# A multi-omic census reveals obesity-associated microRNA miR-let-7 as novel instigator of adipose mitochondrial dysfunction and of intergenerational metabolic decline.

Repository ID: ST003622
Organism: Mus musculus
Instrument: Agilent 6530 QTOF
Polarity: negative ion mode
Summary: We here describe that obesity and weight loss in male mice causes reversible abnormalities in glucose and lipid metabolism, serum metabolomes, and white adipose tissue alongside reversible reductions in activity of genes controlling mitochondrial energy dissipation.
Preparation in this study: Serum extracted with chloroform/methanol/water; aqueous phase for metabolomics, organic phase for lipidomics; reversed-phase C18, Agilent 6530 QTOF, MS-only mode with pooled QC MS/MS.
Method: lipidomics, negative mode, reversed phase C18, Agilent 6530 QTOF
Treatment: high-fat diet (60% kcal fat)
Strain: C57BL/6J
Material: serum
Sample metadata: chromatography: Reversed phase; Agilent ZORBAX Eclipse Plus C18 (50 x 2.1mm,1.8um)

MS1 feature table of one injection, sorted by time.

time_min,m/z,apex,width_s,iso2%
6.65,288.026,1.7e3,6,-
6.65,888.672,1.6e3,4,-
6.65,321.003,1.4e3,3,-
6.65,700.527,1.3e3,7,-
6.65,817.618,1.1e3,3,-
6.66,890.689,2.8e3,7,-
6.66,943.684,2.8e3,7,-
6.66,911.663,2.7e3,8,-
6.66,283.035,2.0e3,20,-
6.66,838.635,2.0e3,9,-
6.66,805.610,1.7e3,9,-
6.66,704.561,1.7e3,9,-
6.66,875.683,1.5e3,8,-
6.66,365.032,1.1e3,9,-
6.67,868.643,2.0e3,4,-
6.67,319.230,1.1e3,7,-
6.68,1029.679,2.0e3,10,-
6.68,719.529,1.3e3,7,-
6.68,743.538,1.3e3,5,-
6.68,101.022,1.2e3,6,-
6.69,804.613,3.2e3,9,-
6.69,1117.699,2.7e3,9,41
6.69,797.653,2.6e3,9,-
6.69,930.663,1.8e3,10,-
6.69,409.310,1.3e3,12,-
6.70,836.633,3.1e3,8,-
6.70,699.522,2.1e3,9,-
6.70,223.144,1.9e3,5,-
6.70,1111.682,1.5e3,8,-
6.70,818.594,1.4e3,4,-
6.70,944.678,1.3e3,18,-
6.70,816.609,1.2e3,3,-
6.70,1193.684,1.5e3,8,-
6.70,580.394,1.2e3,5,-
6.71,650.573,3.3e3,8,24
6.71,1199.702,1.7e3,9,-
6.71,1030.685,1.5e3,10,-
6.71,788.562,1.5e3,8,-
6.72,195.085,1.4e3,15,-
6.72,382.015,1.3e3,20,-
6.72,482.157,1.2e3,3,-
6.73,886.693,3.2e3,7,-
6.73,743.589,1.7e3,6,-
6.73,884.670,1.7e3,7,-
6.73,880.646,1.2e3,10,-
6.74,489.281,2.4e3,97,-
6.75,908.661,2.7e3,8,-
6.75,179.059,2.2e3,63,-
6.75,155.007,2.2e3,6,-
6.75,335.036,1.9e3,59,-
6.75,916.704,1.6e3,5,-
6.75,225.017,1.1e3,4,-
6.75,729.565,3.4e3,8,-
6.75,968.701,2.7e3,7,47
6.75,401.140,1.5e3,33,-
6.75,764.559,1.2e3,13,-
6.76,889.671,1.7e3,13,-
6.76,936.672,1.5e3,9,-
6.76,430.158,1.4e3,19,-
6.76,816.589,1.4e3,10,77
6.77,912.661,1.6e3,9,-
6.77,868.629,1.6e3,8,-
6.77,700.601,1.3e3,7,-
6.78,101.003,1.8e3,14,-
6.78,810.565,1.5e3,9,-
6.78,667.605,1.2e3,14,-
6.78,983.012,1.1e3,72,-
6.79,341.113,2.7e3,39,-
6.79,422.136,2.4e3,48,-
6.79,646.555,2.3e3,6,49
6.79,311.170,1.4e3,15,-
6.79,423.144,1.4e3,14,-
6.79,219.007,1.2e3,4,-
6.80,365.034,1.1e3,5,-
6.80,666.603,2.1e3,10,-
6.80,912.670,1.4e3,5,-
6.80,760.565,1.2e3,11,-
6.81,790.576,1.7e3,7,-
6.81,477.394,1.6e3,12,-
6.81,672.603,1.4e3,6,-
6.81,449.004,1.3e3,29,-
6.82,766.574,1.9e3,8,-
6.82,174.005,1.6e3,13,-
6.82,976.585,1.3e3,8,-
6.83,134.048,1.5e3,59,-
6.83,640.585,1.3e3,12,-
6.84,248.963,3.3e3,73,-
6.84,376.103,2.0e3,15,-
6.84,283.039,1.6e3,5,-
6.84,197.965,1.2e3,12,-
6.84,454.119,1.2e3,12,-
6.85,894.595,1.5e3,6,-
6.85,297.087,1.2e3,6,-
6.85,397.229,1.2e3,10,-
6.85,638.573,3.1e3,7,-
6.85,396.394,2.5e3,14,-
6.85,856.675,1.2e3,13,-
6.85,362.984,1.1e3,24,-
6.85,280.980,1.1e3,12,-
6.86,283.035,1.7e3,6,-
6.86,225.014,1.6e3,10,-
6.86,676.588,1.6e3,8,-
6.86,221.002,1.3e3,17,-
6.86,409.309,1.2e3,5,-
6.87,421.158,2.7e3,70,-
6.87,499.172,2.1e3,62,-
6.87,101.006,2.0e3,5,-
6.87,623.572,1.8e3,8,-
6.87,832.656,1.3e3,3,-
6.88,875.663,2.9e3,10,-
6.89,696.607,2.4e3,10,-
6.89,956.665,1.4e3,7,-
6.89,750.580,1.2e3,9,-
6.90,171.097,1.2e3,5,-
6.90,695.539,2.5e3,8,-
6.90,340.127,1.9e3,61,-
6.90,876.661,1.4e3,19,-
6.90,636.592,1.2e3,7,-
6.91,225.021,1.3e3,3,-
6.91,423.150,1.3e3,5,-
6.92,233.031,1.7e3,17,-
6.92,202.033,1.1e3,15,-
6.94,907.667,1.1e3,11,-
6.94,1023.694,2.0e3,9,-
6.95,956.687,1.6e3,4,-
6.95,785.003,1.4e3,23,-
6.95,423.141,1.2e3,5,-
6.95,447.040,1.1e3,2,-
6.96,858.662,3.2e3,9,-
6.96,875.686,2.3e3,6,-
6.96,906.667,2.0e3,9,-
6.97,138.023,1.6e3,18,-
6.97,1076.834,1.2e3,8,-
6.98,910.659,2.8e3,9,-
6.98,1006.678,1.7e3,10,37
6.98,925.920,1.4e3,4,-
6.98,1566.296,1.1e3,6,62
6.99,946.656,2.0e3,8,-
6.99,899.681,3.0e3,2,-
6.99,841.636,2.7e3,7,-
6.99,883.663,2.1e3,11,-
6.99,269.094,1.5e3,8,-
7.00,900.656,2.5e3,4,-
7.00,850.653,2.0e3,6,-
7.00,1105.696,1.2e3,9,-
7.00,772.587,1.2e3,5,-
7.01,1173.759,2.0e3,7,-
7.01,155.007,1.8e3,4,-
7.02,956.703,1.7e3,7,-
7.02,852.653,1.4e3,9,-
7.02,234.977,1.1e3,19,-
7.03,882.660,3.2e3,12,-
7.03,851.656,1.3e3,10,-
7.05,890.670,2.8e3,7,-
7.05,885.681,1.3e3,9,-
7.06,217.122,2.2e3,10,-
7.06,884.660,1.8e3,4,-
7.06,725.539,1.2e3,2,-
7.06,1048.585,1.1e3,6,-
7.07,884.578,3.4e3,8,-
7.07,812.663,2.9e3,8,-
7.08,223.144,1.9e3,4,-
7.09,721.545,2.3e3,7,-
7.09,337.232,1.6e3,36,-
7.09,415.309,1.3e3,27,-
7.09,908.680,1.3e3,7,-
7.09,219.009,1.2e3,4,-
7.10,701.535,1.7e3,5,-
7.10,813.665,1.7e3,6,-
7.10,677.520,1.4e3,9,-
7.10,653.492,1.2e3,7,-
7.11,203.026,1.2e3,4,-
7.12,838.593,3.0e3,8,38
7.12,655.600,2.9e3,5,-
7.12,920.600,1.4e3,7,-
7.12,1002.591,1.2e3,6,-
7.12,740.634,1.1e3,13,-
7.13,828.608,2.4e3,3,-
7.13,794.615,1.8e3,13,-
7.13,768.599,1.4e3,14,-
7.13,776.601,1.3e3,9,-
7.13,325.187,1.1e3,7,-
7.14,684.614,2.9e3,8,-
7.14,722.626,1.9e3,7,-
7.14,409.405,1.5e3,19,-
7.14,716.597,1.4e3,12,-
7.14,660.572,1.2e3,7,-
7.14,376.104,2.4e3,47,-
7.14,880.664,1.8e3,8,-
7.14,738.588,1.7e3,7,-
7.14,839.601,1.6e3,6,47
7.14,1050.600,1.3e3,10,-
7.14,958.683,1.2e3,8,-
7.14,717.596,1.2e3,8,-
7.14,690.587,1.1e3,11,-
7.15,624.591,1.9e3,6,-
7.15,269.247,1.4e3,22,-
7.16,864.612,1.9e3,6,-
7.16,269.090,1.7e3,15,-
7.16,662.601,1.3e3,7,-
7.16,795.617,1.3e3,13,-
7.16,744.606,1.1e3,9,-
7.17,1026.600,2.9e3,7,30
7.17,155.007,2.2e3,6,-
7.18,944.601,2.9e3,7,27
7.18,1108.603,1.5e3,8,-
7.18,179.062,1.4e3,6,-
7.18,900.671,1.4e3,7,-
7.18,423.152,1.3e3,3,-
7.19,682.610,2.7e3,9,-
7.19,101.003,2.1e3,6,-
7.19,638.576,1.4e3,9,-
7.19,159.080,1.2e3,9,-
7.19,397.227,1.3e3,34,-
7.20,711.630,1.1e3,11,-
7.22,203.029,1.3e3,6,-
7.23,1197.755,1.4e3,10,-
7.23,572.433,1.7e3,7,-
7.23,340.127,1.7e3,48,-
7.23,219.008,1.6e3,32,-
7.23,195.087,1.5e3,22,-
7.23,764.603,1.2e3,9,-
7.23,203.102,1.1e3,23,-
7.24,710.629,2.4e3,11,-
7.24,900.681,1.5e3,5,-
7.24,401.139,1.4e3,12,-
7.25,311.171,1.5e3,44,-
7.25,253.036,1.4e3,6,-
7.25,447.034,1.2e3,28,-
7.26,650.606,1.1e3,8,-
7.26,240.101,1.1e3,9,-
7.27,422.136,2.2e3,59,-
7.27,197.054,1.9e3,4,-
7.27,197.965,1.3e3,20,-
7.27,160.062,1.2e3,19,-
7.27,966.000,1.2e3,34,-
7.28,888.609,1.7e3,15,-
7.28,283.038,1.7e3,9,-
7.28,423.148,1.4e3,13,-
7.28,482.151,1.3e3,19,-
7.28,319.232,1.1e3,22,-
7.29,1037.710,2.8e3,9,25
7.29,681.603,2.1e3,2,-
7.29,353.205,1.9e3,127,-
7.30,285.183,2.5e3,98,-
7.30,1119.715,1.9e3,9,-
7.30,876.703,1.6e3,10,-
7.30,889.701,1.3e3,8,-
7.30,849.662,1.1e3,9,-
7.31,197.051,2.5e3,49,-
7.31,101.006,2.1e3,14,-
7.31,916.707,1.6e3,8,-
7.31,203.031,1.6e3,8,-
7.31,878.672,1.5e3,7,-
7.31,337.228,1.4e3,5,-
7.31,444.986,1.1e3,25,-
7.32,864.664,2.9e3,7,-
7.32,305.218,2.4e3,31,-
7.32,697.545,1.6e3,9,-
7.33,891.687,1.2e3,10,-
7.33,1031.696,1.1e3,8,-
7.33,942.685,2.2e3,9,-
7.33,321.003,1.6e3,40,-
7.33,151.001,1.3e3,32,-
7.34,888.707,2.5e3,8,-
7.34,217.123,2.4e3,10,-
7.34,225.016,1.4e3,21,-
7.34,940.695,1.4e3,6,-
7.34,253.033,1.4e3,6,-
7.35,970.714,2.1e3,8,41
7.35,269.093,1.7e3,11,-
7.35,865.668,1.6e3,9,-
7.35,918.720,1.5e3,9,-
7.35,866.667,1.4e3,10,-
7.35,212.102,1.1e3,26,-
7.36,365.036,1.3e3,7,-
7.36,195.084,1.2e3,10,-
7.37,782.625,3.0e3,12,-
7.37,441.002,1.2e3,22,-
7.38,223.143,2.2e3,8,-
7.38,423.142,1.4e3,6,-
7.38,297.085,1.2e3,29,-
7.38,940.684,1.1e3,4,-
7.38,300.014,1.7e3,7,-
7.38,155.028,1.1e3,8,-
7.39,454.120,1.3e3,45,-
7.40,155.004,2.3e3,23,-
7.40,733.582,2.1e3,14,-
7.40,321.007,1.6e3,3,-
7.41,101.002,1.8e3,10,-
7.41,737.596,1.3e3,8,-
7.42,708.610,2.5e3,10,-
7.42,179.058,1.5e3,9,-
7.42,403.007,1.2e3,39,-
7.42,630.558,1.2e3,7,-
7.43,300.012,1.9e3,41,-
7.43,121.032,1.8e3,8,-
7.43,695.637,1.9e3,10,-
7.44,619.583,1.7e3,6,-
7.45,780.604,1.1e3,3,-
7.46,241.218,1.2e3,14,-
7.47,253.036,1.3e3,8,-
7.47,730.621,1.3e3,6,-
7.47,202.032,1.2e3,10,-
7.47,842.660,1.1e3,4,-
7.47,684.614,2.2e3,8,-
7.48,798.596,2.6e3,9,-
7.48,729.641,2.1e3,9,-
7.48,840.611,2.1e3,10,-
7.48,367.359,1.2e3,14,-
7.49,362.984,1.7e3,28,-
7.49,734.625,1.3e3,6,-
7.49,417.036,1.2e3,26,-
7.50,723.570,1.6e3,5,-
7.50,697.597,1.2e3,5,-
7.51,644.588,2.6e3,4,-
7.51,707.597,2.5e3,7,-
7.51,202.035,1.3e3,3,-
7.51,841.613,1.2e3,10,-
7.52,321.003,1.6e3,13,-
7.52,277.187,1.4e3,8,-
7.52,280.982,1.2e3,30,-
7.52,284.270,1.2e3,22,-
7.52,217.122,2.4e3,3,-
7.52,873.029,1.2e3,4,-
7.53,682.590,1.9e3,3,-
7.53,174.004,1.6e3,50,-
7.53,444.987,1.2e3,7,-
7.54,606.583,3.1e3,7,-
7.54,101.008,1.9e3,8,-
7.54,723.584,1.7e3,2,-
7.54,269.093,1.3e3,7,-
7.55,696.621,2.0e3,7,-
7.55,784.667,1.7e3,5,-
7.55,159.079,1.7e3,10,-
7.55,697.614,1.3e3,6,-
7.55,711.632,1.3e3,8,-
7.56,651.605,1.1e3,8,-
7.57,754.653,3.2e3,6,22
7.57,720.577,3.0e3,8,-
7.57,644.567,3.0e3,3,-
7.57,670.586,2.4e3,10,-
7.57,784.657,2.0e3,8,-
7.57,652.595,1.6e3,10,-
7.57,824.609,2.6e3,8,-
7.57,359.000,1.8e3,72,-
7.57,221.000,1.8e3,7,-
7.57,607.586,1.5e3,7,-
7.57,365.030,1.2e3,17,-
7.58,305.163,1.3e3,7,-
7.58,253.036,1.2e3,5,-
7.59,277.184,1.7e3,9,-
7.59,464.014,1.3e3,3,-
7.60,613.005,1.5e3,44,-
7.60,505.000,1.3e3,9,-
7.60,417.040,1.1e3,10,-
7.62,423.421,2.3e3,9,-
7.62,269.091,1.6e3,7,-
7.62,632.597,1.2e3,8,-
7.62,233.031,1.2e3,7,-
7.62,225.018,1.1e3,6,-
7.62,456.997,2.2e3,61,-
7.62,890.628,1.6e3,7,-
7.62,121.036,1.5e3,5,-
7.62,401.139,1.2e3,34,-
7.63,810.995,1.5e3,4,-
7.63,423.145,1.4e3,17,-
7.63,449.437,1.3e3,9,-
7.63,234.978,1.3e3,20,-
7.63,842.699,1.2e3,10,-
7.64,892.684,2.2e3,7,-
7.64,746.594,1.6e3,9,-
7.64,850.665,1.2e3,8,-
7.65,930.725,2.5e3,7,41
7.65,856.688,2.2e3,8,-
7.65,695.606,1.7e3,12,-
7.65,253.033,1.4e3,25,-
7.65,240.979,1.2e3,9,-
7.66,869.659,1.7e3,7,-
7.66,873.025,1.2e3,4,-
7.67,849.661,3.2e3,7,-
7.67,101.003,2.0e3,5,-
7.67,297.083,1.3e3,8,-
7.67,485.008,1.2e3,24,-
7.67,362.982,1.5e3,8,-
7.67,288.029,1.2e3,5,-
7.68,179.060,1.5e3,63,-
7.68,785.007,1.5e3,41,-
7.69,197.966,1.3e3,16,-
7.71,113.074,2.6e3,67,-
7.71,197.052,1.9e3,11,-
7.71,482.152,1.5e3,28,-
7.71,983.009,1.3e3,58,-
7.71,367.002,1.2e3,10,-
7.72,531.000,1.3e3,10,-
7.72,830.610,1.3e3,5,-
7.72,146.972,1.1e3,8,-
7.72,806.993,1.1e3,33,-
7.72,567.011,1.1e3,14,-
7.72,960.741,3.0e3,7,34
